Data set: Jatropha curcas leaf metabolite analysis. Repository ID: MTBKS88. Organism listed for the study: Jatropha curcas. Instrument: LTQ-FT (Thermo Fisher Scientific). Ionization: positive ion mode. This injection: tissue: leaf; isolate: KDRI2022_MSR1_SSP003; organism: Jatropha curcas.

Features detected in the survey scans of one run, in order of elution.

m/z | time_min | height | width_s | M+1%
311.001 | 23.90 | 8.3e3 | 31 | -
302.567 | 23.90 | 8.0e3 | 10 | -
667.118 | 23.94 | 1.9e4 | 21 | 34
627.130 | 23.94 | 1.7e4 | 19 | -
489.100 | 23.94 | 7.6e3 | 17 | -
208.039 | 23.94 | 6.5e3 | 38 | -
757.089 | 23.94 | 4.4e3 | 17 | -
467.104 | 23.94 | 4.2e3 | 17 | -
600.193 | 23.94 | 4.2e3 | 17 | -
229.141 | 23.94 | 3.5e3 | 56 | -
586.172 | 23.94 | 3.4e3 | 15 | -
689.101 | 23.94 | 3.0e3 | 29 | -
291.583 | 23.97 | 1.9e4 | 21 | -
291.577 | 23.97 | 1.8e4 | 10 | -
1187.308 | 23.97 | 1.5e4 | 15 | 59
602.140 | 23.97 | 1.2e4 | 15 | 83
302.574 | 23.97 | 1.2e4 | 21 | -
302.568 | 23.97 | 1.2e4 | 17 | -
291.586 | 23.97 | 9.1e3 | 28 | -
1191.441 | 23.97 | 8.4e3 | 15 | -
1182.352 | 23.97 | 8.1e3 | 15 | -
405.208 | 23.97 | 7.0e3 | 25 | -
673.136 | 23.97 | 4.8e3 | 23 | -
565.134 | 23.97 | 4.4e3 | 21 | -
547.145 | 23.97 | 4.1e3 | 15 | -
203.097 | 23.97 | 3.9e3 | 13 | -
203.425 | 23.97 | 3.2e3 | 34 | -
291.589 | 23.97 | 3.0e3 | 23 | -
605.162 | 24.00 | 8.0e3 | 21 | 39
331.573 | 24.00 | 7.2e3 | 15 | -
302.576 | 24.04 | 1.0e4 | 10 | -
208.038 | 24.04 | 3.8e3 | 30 | -
201.713 | 24.04 | 3.3e3 | 13 | -
751.072 | 24.04 | 2.9e3 | 17 | -
376.022 | 24.04 | 2.6e3 | 10 | -
662.140 | 24.07 | 1.4e4 | 19 | -
1155.278 | 24.07 | 1.0e4 | 13 | 60
304.641 | 24.07 | 9.7e3 | 27 | -
566.159 | 24.07 | 8.0e3 | 21 | -
352.078 | 24.07 | 5.3e3 | 19 | -
